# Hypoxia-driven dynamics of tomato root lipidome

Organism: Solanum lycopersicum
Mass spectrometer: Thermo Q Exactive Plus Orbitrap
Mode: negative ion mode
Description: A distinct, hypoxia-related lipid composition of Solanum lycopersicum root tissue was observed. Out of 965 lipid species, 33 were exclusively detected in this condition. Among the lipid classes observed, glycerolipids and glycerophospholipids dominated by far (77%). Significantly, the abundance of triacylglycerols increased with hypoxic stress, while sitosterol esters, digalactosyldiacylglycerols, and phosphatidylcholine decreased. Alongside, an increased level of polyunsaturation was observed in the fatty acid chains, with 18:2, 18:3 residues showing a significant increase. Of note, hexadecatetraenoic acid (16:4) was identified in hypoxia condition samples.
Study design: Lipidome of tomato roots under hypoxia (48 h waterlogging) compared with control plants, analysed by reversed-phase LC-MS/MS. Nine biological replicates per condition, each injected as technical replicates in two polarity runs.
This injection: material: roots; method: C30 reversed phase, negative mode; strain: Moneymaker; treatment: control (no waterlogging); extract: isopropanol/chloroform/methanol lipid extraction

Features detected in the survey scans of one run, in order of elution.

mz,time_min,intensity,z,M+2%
112.980,13.65,8.8e4,-,-
158.990,13.66,6.1e4,-,-
113.987,13.67,2.9e5,-,-
112.980,13.68,8.9e4,-,-
747.518,13.69,3.9e5,-,-
742.530,13.69,1.8e5,1,-
113.023,13.70,1.1e5,-,-
748.521,13.72,1.7e5,1,-
103.039,13.72,1.1e5,-,-
116.920,13.74,1.5e5,-,-
146.922,13.75,9.8e4,-,-
112.980,13.75,8.2e4,-,-
112.944,13.76,6.4e4,-,-
113.987,13.76,2.8e5,-,-
773.534,13.76,1.1e5,1,-
828.576,13.78,4.6e5,1,14
113.023,13.78,1.1e5,-,-
975.626,13.79,2.1e5,1,20
861.549,13.80,2.9e5,1,18
113.925,13.80,1.1e5,-,-
112.946,13.81,8.2e4,-,-
113.987,13.82,2.7e5,-,-
248.960,13.82,1.7e5,-,-
112.944,13.83,7.8e4,-,-
800.545,13.84,2.5e5,1,-
116.919,13.85,3.5e5,-,-
134.893,13.87,1.8e5,-,-
987.626,13.87,8.1e4,1,22
113.925,13.88,1.4e5,-,-
112.980,13.88,1.0e5,-,-
113.987,13.88,3.3e5,-,-
146.922,13.88,1.0e5,-,-
117.935,13.90,2.4e5,-,-
142.928,13.90,1.3e5,-,-
113.987,13.92,3.7e5,-,-
843.595,13.94,4.8e5,1,7
849.549,13.94,2.2e5,1,19
146.922,13.94,1.1e5,-,-
116.920,13.95,3.7e5,-,-
158.990,13.98,8.2e4,-,-
708.545,13.99,1.1e5,-,-
113.987,14.00,4.6e5,-,-
113.023,14.00,1.7e5,-,-
112.944,14.00,1.4e5,-,-
837.573,14.00,1.1e5,1,24
142.928,14.01,1.8e5,-,-
113.987,14.03,5.4e5,-,-
112.980,14.03,1.5e5,-,-
156.980,14.04,3.2e5,-,-
766.539,14.04,2.7e5,1,14
200.858,14.04,6.7e4,-,-
226.978,14.05,5.1e5,1,-
786.529,14.05,4.4e5,1,-
117.935,14.05,3.5e5,-,-
112.945,14.05,1.6e5,-,-
158.990,14.05,9.3e4,-,-
113.925,14.06,2.3e5,-,-
112.980,14.06,1.6e5,-,-
142.928,14.07,2.2e5,-,-
685.481,14.07,2.2e5,1,-
258.901,14.07,1.8e5,-,-
112.980,14.07,1.7e5,-,-
131.914,14.07,1.1e5,-,-
116.919,14.09,5.1e5,-,-
113.023,14.09,1.7e5,-,-
113.987,14.10,4.7e5,-,-
116.919,14.11,4.7e5,-,-
112.980,14.12,1.3e5,-,-
113.987,14.14,4.1e5,-,-
113.023,14.14,1.7e5,-,-
146.922,14.15,1.0e5,-,-
158.990,14.16,7.4e4,-,-
134.893,14.17,2.0e5,-,-
136.890,14.17,6.9e4,-,-
112.946,14.18,1.3e5,-,-
116.920,14.21,3.1e5,-,-
112.946,14.21,1.1e5,-,-
735.518,14.23,5.0e5,1,12
113.023,14.23,1.3e5,-,-
680.508,14.23,5.9e4,-,-
112.944,14.24,9.0e4,-,-
146.922,14.27,9.6e4,-,-
112.980,14.28,1.0e5,-,-
954.659,14.29,6.2e4,1,-
146.922,14.30,1.0e5,-,-
113.024,14.30,8.0e4,-,-
112.980,14.31,1.2e5,-,-
113.987,14.32,4.0e5,-,-
113.022,14.32,1.9e5,-,-
567.382,14.32,1.8e5,1,36
702.508,14.35,3.6e5,1,11
773.533,14.35,1.1e5,1,16
778.560,14.35,9.1e4,1,15
766.539,14.35,6.9e4,1,15
117.935,14.36,3.4e5,-,-
213.910,14.36,8.3e4,1,-
112.945,14.37,1.4e5,-,-
112.981,14.37,1.4e5,-,-
103.039,14.37,1.1e5,-,-
146.922,14.37,9.8e4,-,-
116.919,14.38,4.9e5,-,-
149.936,14.38,3.4e5,-,-
113.925,14.38,2.1e5,-,-
113.987,14.39,4.7e5,-,-
142.928,14.39,1.7e5,-,-
112.980,14.39,1.4e5,-,-
754.539,14.41,4.1e5,1,-
582.510,14.41,6.9e4,1,-
158.990,14.42,9.0e4,-,-
761.534,14.43,1.7e5,1,-
867.545,14.47,9.0e4,-,-
523.356,14.47,7.1e4,-,-
411.384,14.48,2.5e5,1,-
113.023,14.48,1.8e5,-,-
116.920,14.48,3.3e5,-,-
112.980,14.49,1.6e5,-,-
112.981,14.49,1.5e5,-,-
431.353,14.50,1.0e5,1,-
112.945,14.51,1.5e5,-,-
842.591,14.51,1.4e5,1,17
715.336,14.51,6.7e4,-,-
601.343,14.52,2.2e5,1,65
113.022,14.52,9.0e4,-,-
113.024,14.54,1.2e5,-,-
112.946,14.55,1.4e5,-,-
248.960,14.58,2.9e5,-,-
113.987,14.59,4.7e5,-,-
112.945,14.60,1.3e5,-,-
116.919,14.60,3.3e5,-,-
963.626,14.61,3.1e5,1,24
117.935,14.61,2.6e5,-,-
825.573,14.61,2.4e5,1,-
112.980,14.63,1.6e5,-,-
113.987,14.64,4.9e5,-,-
127.039,14.64,6.2e4,-,-
587.468,14.65,4.2e5,1,10
117.935,14.65,3.1e5,-,-
112.945,14.65,1.6e5,-,-
112.980,14.65,1.5e5,-,-
113.024,14.65,1.1e5,-,-
158.990,14.66,1.0e5,-,-
701.461,14.67,7.8e4,1,-
863.565,14.67,6.3e4,1,21
158.990,14.70,1.1e5,-,-
113.023,14.74,1.8e5,-,-
479.374,14.75,1.1e5,1,-
593.351,14.76,2.9e5,1,13
113.024,14.76,1.5e5,-,-
103.039,14.76,1.2e5,-,-
138.018,14.76,1.1e5,-,-
342.855,14.76,6.6e4,-,-
113.022,14.78,1.4e5,-,-
800.544,14.78,6.2e4,-,-
158.990,14.80,9.4e4,-,-
113.925,14.81,2.8e5,-,-
113.023,14.82,1.8e5,-,-
989.641,14.82,1.5e5,1,-
113.987,14.82,5.0e5,-,-
113.925,14.84,3.4e5,-,-
112.980,14.84,1.7e5,-,-
118.935,14.84,6.3e4,-,-
228.905,14.84,6.0e4,-,-
117.918,14.87,1.9e5,-,-
112.946,14.88,1.4e5,-,-
690.508,14.88,7.0e4,-,-
812.544,14.89,3.7e5,1,15
160.917,14.89,1.7e5,-,-
118.925,14.89,1.1e5,-,-
221.878,14.89,1.1e5,-,-
158.990,14.89,9.3e4,-,-
218.877,14.89,9.3e4,-,-
189.920,14.90,3.8e5,-,-
113.023,14.90,1.7e5,-,-
112.980,14.90,1.7e5,-,-
336.855,14.90,7.4e4,-,-
256.906,14.90,6.2e4,-,-
127.039,14.90,6.0e4,-,-
133.922,14.92,3.0e5,1,-
114.933,14.92,2.1e5,-,-
101.932,14.92,2.0e5,-,-
200.858,14.92,1.8e5,-,-
219.878,14.92,1.7e5,-,-
213.910,14.92,1.5e5,-,-
130.928,14.92,1.3e5,-,-
259.900,14.92,1.1e5,-,-
224.880,14.92,1.0e5,-,-
303.898,14.92,8.1e4,1,-
190.887,14.92,7.2e4,-,-
199.850,14.92,7.0e4,1,-
197.962,14.92,6.3e4,-,-
258.901,14.93,4.9e5,-,-
117.927,14.93,4.8e5,1,4
156.980,14.93,4.4e5,-,-
113.925,14.93,4.1e5,-,-
142.928,14.93,3.3e5,-,-
149.936,14.93,3.1e5,-,-
118.923,14.93,2.9e5,-,-
222.878,14.93,2.4e5,-,-
134.893,14.93,2.0e5,-,-
220.877,14.93,1.8e5,-,-
131.914,14.93,1.6e5,-,-
145.930,14.93,1.5e5,-,-
160.934,14.93,8.5e4,-,-
136.890,14.93,8.3e4,-,-
210.916,14.93,8.0e4,-,-
162.892,14.93,7.7e4,-,-
188.887,14.93,6.5e4,-,-
333.856,14.93,6.3e4,-,-
117.918,14.94,2.2e5,-,-
100.924,14.94,1.7e5,-,-
216.879,14.94,1.4e5,-,-
160.973,14.95,2.7e5,-,-
749.533,14.95,2.1e5,1,16
158.967,14.95,6.0e4,-,-
156.980,14.97,3.6e5,-,-
142.928,14.97,2.9e5,-,-
112.944,14.99,1.4e5,-,-
113.987,15.00,5.1e5,-,-
113.023,15.00,1.8e5,-,-
112.980,15.00,1.5e5,-,-
158.990,15.00,9.7e4,-,-
742.539,15.01,2.5e5,-,-
271.016,15.01,5.9e4,-,-
116.920,15.02,4.7e5,-,-
112.946,15.02,1.4e5,-,-
112.980,15.05,1.4e5,-,-
113.987,15.06,4.8e5,-,-
754.539,15.06,1.0e5,1,-
792.576,15.07,1.7e5,1,-
112.980,15.08,1.6e5,-,-
112.946,15.08,1.4e5,-,-
743.543,15.09,1.1e5,-,-
146.922,15.09,9.5e4,-,-
239.059,15.12,7.7e4,-,-
856.607,15.16,1.9e5,1,-
112.945,15.16,1.4e5,-,-
149.936,15.18,2.8e5,-,-
112.980,15.18,1.5e5,-,-
833.601,15.18,9.4e4,1,-
113.987,15.18,4.1e5,-,-
814.562,15.20,1.1e5,-,-
813.574,15.22,1.7e5,-,-
112.980,15.22,1.5e5,-,-
652.513,15.22,8.4e4,1,-
989.641,15.23,2.4e5,1,-
112.980,15.23,1.5e5,-,-
158.990,15.23,9.9e4,-,-
584.526,15.23,6.3e4,1,-
113.987,15.23,4.7e5,-,-
113.023,15.23,1.7e5,-,-
138.018,15.25,1.0e5,-,-
116.920,15.29,3.9e5,-,-
180.972,15.29,8.4e4,-,-
116.919,15.31,4.7e5,-,-
112.946,15.32,1.3e5,-,-
623.504,15.33,2.0e5,1,14
113.925,15.33,1.9e5,-,-
134.893,15.34,2.3e5,-,-
977.642,15.34,6.4e4,-,-
112.945,15.36,1.4e5,-,-
146.922,15.36,1.0e5,-,-
127.039,15.36,5.8e4,-,-
156.980,15.37,4.1e5,-,-
197.962,15.38,1.0e5,-,-
705.512,15.38,6.5e4,1,-
113.925,15.39,2.5e5,-,-
158.967,15.40,6.7e4,-,-
112.980,15.41,1.8e5,-,-
113.023,15.41,1.7e5,-,-
117.935,15.41,5.0e5,-,-
156.980,15.41,5.0e5,-,-
149.936,15.41,3.5e5,-,-
342.855,15.41,1.3e5,-,-
294.950,15.41,1.1e5,1,-
261.914,15.41,1.0e5,-,-
271.016,15.41,8.2e4,-,-
260.916,15.41,6.3e4,-,-
341.857,15.42,1.1e5,-,-
280.898,15.46,8.3e4,1,-
112.981,15.49,1.5e5,-,-
256.906,15.49,9.2e4,-,-
844.607,15.50,1.5e5,-,-
117.918,15.52,2.0e5,-,-
117.935,15.53,5.0e5,-,-
134.893,15.53,4.1e5,-,-
113.925,15.53,3.5e5,-,-
200.858,15.53,3.4e5,-,-
259.900,15.53,1.9e5,-,-
112.946,15.53,1.7e5,-,-
130.928,15.53,1.4e5,-,-
113.024,15.53,1.3e5,-,-
475.379,15.53,8.5e4,1,-
199.850,15.53,8.4e4,1,-
201.858,15.53,7.6e4,-,-
333.856,15.53,7.0e4,-,-
158.981,15.53,6.3e4,-,-
260.899,15.53,6.0e4,-,-
332.855,15.53,5.8e4,-,-
845.610,15.55,8.2e4,1,-
814.605,15.55,7.2e4,1,-
142.928,15.56,2.8e5,-,-
117.918,15.56,2.0e5,-,-
112.980,15.56,1.7e5,-,-
100.924,15.56,1.7e5,-,-
158.968,15.56,6.5e4,-,-
113.987,15.58,5.0e5,-,-
113.023,15.61,1.8e5,-,-
113.987,15.62,4.8e5,-,-
956.674,15.62,1.8e5,-,-
146.922,15.62,9.5e4,-,-
117.935,15.64,3.8e5,-,-
112.980,15.64,1.5e5,-,-
749.534,15.65,1.7e5,1,15
957.678,15.66,1.1e5,1,14
158.990,15.67,1.1e5,-,-
112.945,15.67,1.6e5,-,-
116.920,15.69,4.7e5,-,-
127.039,15.69,5.9e4,-,-
293.176,15.71,1.1e5,1,-
131.070,15.71,1.1e5,-,-
145.086,15.71,1.0e5,-,-
930.659,15.71,6.0e4,-,-
116.920,15.73,4.9e5,-,-
113.023,15.74,1.8e5,-,-
112.980,15.74,1.5e5,-,-
768.555,15.75,2.9e5,1,-
521.340,15.75,6.0e4,1,-
112.946,15.76,1.4e5,-,-
103.039,15.80,1.2e5,-,-
142.928,15.83,3.0e5,-,-
134.893,15.83,2.8e5,-,-
112.980,15.83,2.0e5,-,-
173.925,15.83,7.0e4,-,-
113.925,15.85,3.7e5,-,-
117.918,15.85,2.5e5,-,-
732.546,15.86,7.3e4,1,-
158.981,15.86,5.8e4,-,-
113.024,15.88,1.0e5,-,-
547.361,15.88,7.4e4,1,-
115.915,15.88,6.4e4,-,-
112.945,15.89,1.6e5,-,-
142.928,15.90,3.7e5,-,-
731.543,15.90,2.4e5,-,-
134.920,15.90,8.7e4,-,-
160.891,15.90,6.7e4,-,-
113.925,15.91,4.1e5,-,-
115.915,15.91,5.9e4,-,-
844.607,15.92,2.4e5,1,-
113.023,15.92,2.1e5,-,-
115.959,15.92,5.8e4,-,-
148.918,15.94,6.6e4,-,-
134.920,15.96,7.8e4,-,-
589.484,15.97,2.3e5,1,-
112.980,15.97,1.8e5,-,-
703.477,15.97,9.5e4,1,-
129.054,15.97,8.1e4,-,-
118.923,15.98,3.1e5,-,-
826.560,15.98,1.2e5,1,22
115.915,15.98,6.2e4,-,-
156.894,16.00,6.1e4,-,-
856.607,16.02,1.7e5,1,-
121.028,16.02,1.4e5,-,-
112.946,16.02,1.6e5,-,-
112.980,16.04,1.7e5,-,-
257.908,16.04,7.9e4,-,-
794.571,16.06,7.0e4,1,-
160.891,16.06,6.1e4,-,-
833.611,16.08,1.6e5,-,-
160.891,16.08,6.2e4,-,-
142.928,16.09,3.7e5,-,-
303.898,16.09,1.1e5,1,-
113.925,16.10,4.0e5,-,-
149.936,16.10,3.2e5,-,-
113.023,16.10,1.9e5,-,-
134.920,16.10,9.0e4,-,-
832.607,16.11,3.1e5,-,-
130.928,16.11,1.8e5,-,-
112.980,16.11,1.6e5,-,-
801.574,16.11,1.1e5,1,21
117.918,16.14,2.5e5,-,-
127.039,16.14,6.5e4,-,-
142.928,16.17,3.4e5,-,-
149.936,16.18,3.0e5,-,-
117.918,16.21,2.5e5,-,-
535.415,16.21,1.3e5,1,-
158.981,16.22,6.0e4,-,-
160.891,16.22,5.8e4,-,-
158.990,16.23,1.1e5,-,-
101.923,16.23,6.4e4,-,-
827.590,16.25,9.1e4,1,-
146.922,16.26,7.5e4,-,-
158.967,16.27,6.7e4,-,-
134.893,16.27,4.1e5,-,-
214.909,16.29,6.9e4,-,-
113.925,16.29,3.8e5,-,-
113.024,16.29,1.7e5,-,-
112.981,16.29,1.6e5,-,-
201.858,16.29,7.6e4,-,-
112.980,16.30,1.8e5,-,-
112.945,16.30,1.6e5,-,-
